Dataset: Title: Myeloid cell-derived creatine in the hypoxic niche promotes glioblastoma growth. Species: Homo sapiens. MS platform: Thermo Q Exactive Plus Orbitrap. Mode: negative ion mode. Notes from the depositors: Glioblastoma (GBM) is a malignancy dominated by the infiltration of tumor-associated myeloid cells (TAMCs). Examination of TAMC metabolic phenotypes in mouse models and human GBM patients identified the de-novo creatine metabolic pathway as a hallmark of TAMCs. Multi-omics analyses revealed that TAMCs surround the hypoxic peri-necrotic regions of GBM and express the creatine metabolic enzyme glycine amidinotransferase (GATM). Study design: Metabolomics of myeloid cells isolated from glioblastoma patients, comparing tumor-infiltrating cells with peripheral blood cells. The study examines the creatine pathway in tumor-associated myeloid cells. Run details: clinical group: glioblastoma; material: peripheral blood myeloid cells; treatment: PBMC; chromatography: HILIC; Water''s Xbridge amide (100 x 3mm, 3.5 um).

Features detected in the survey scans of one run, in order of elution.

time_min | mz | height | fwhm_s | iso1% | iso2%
7.92 | 299.006 | 9.7e4 | 24 | - | -
7.92 | 138.056 | 3.6e4 | 82 | - | -
7.92 | 119.044 | 2.8e4 | 50 | - | -
7.96 | 148.044 | 1.6e5 | 36 | - | -
7.96 | 141.022 | 6.3e4 | 56 | - | -
7.96 | 119.049 | 4.8e4 | 28 | - | -
7.96 | 140.972 | 3.6e4 | 70 | - | -
7.96 | 312.927 | 3.1e4 | 36 | - | -
7.96 | 127.040 | 2.7e4 | 30 | - | -
7.96 | 116.929 | 2.5e4 | 22 | - | -
7.99 | 156.998 | 1.3e5 | 30 | - | -
7.99 | 126.031 | 5.2e4 | 86 | - | -
7.99 | 239.068 | 4.6e4 | 60 | - | -
7.99 | 118.030 | 4.1e4 | 74 | - | -
7.99 | 110.036 | 4.0e4 | 74 | - | -
7.99 | 214.950 | 3.7e4 | 50 | - | -
7.99 | 119.020 | 3.1e4 | 48 | - | -
7.99 | 290.936 | 1.9e4 | 34 | - | -
8.02 | 209.934 | 3.6e4 | 12 | - | -
8.02 | 100.961 | 2.4e4 | 34 | - | -
8.02 | 151.040 | 2.4e4 | 14 | - | -
8.06 | 91.031 | 8.1e4 | 14 | - | -
8.06 | 215.015 | 2.3e4 | 36 | - | -
8.06 | 118.023 | 2.2e4 | 12 | - | -
8.09 | 119.070 | 9.9e4 | 40 | - | -
8.09 | 176.093 | 6.9e4 | 10 | - | -
8.09 | 236.005 | 3.0e4 | 58 | - | -
8.09 | 121.944 | 2.8e4 | 44 | - | -
8.09 | 197.093 | 2.2e4 | 18 | - | -
8.12 | 142.999 | 2.6e5 | 42 | - | -
8.12 | 215.033 | 1.6e5 | 12 | - | -
8.12 | 196.994 | 3.5e4 | 46 | - | -
8.12 | 157.062 | 2.5e4 | 14 | - | -
8.12 | 171.028 | 2.0e4 | 12 | - | -
8.16 | 125.043 | 4.3e4 | 98 | - | -
8.16 | 136.040 | 3.2e4 | 44 | - | -
8.16 | 144.013 | 3.2e4 | 38 | - | -
8.19 | 112.999 | 4.5e4 | 36 | - | -
8.19 | 336.971 | 4.3e4 | 48 | - | -
8.19 | 280.156 | 4.3e4 | 8 | - | -
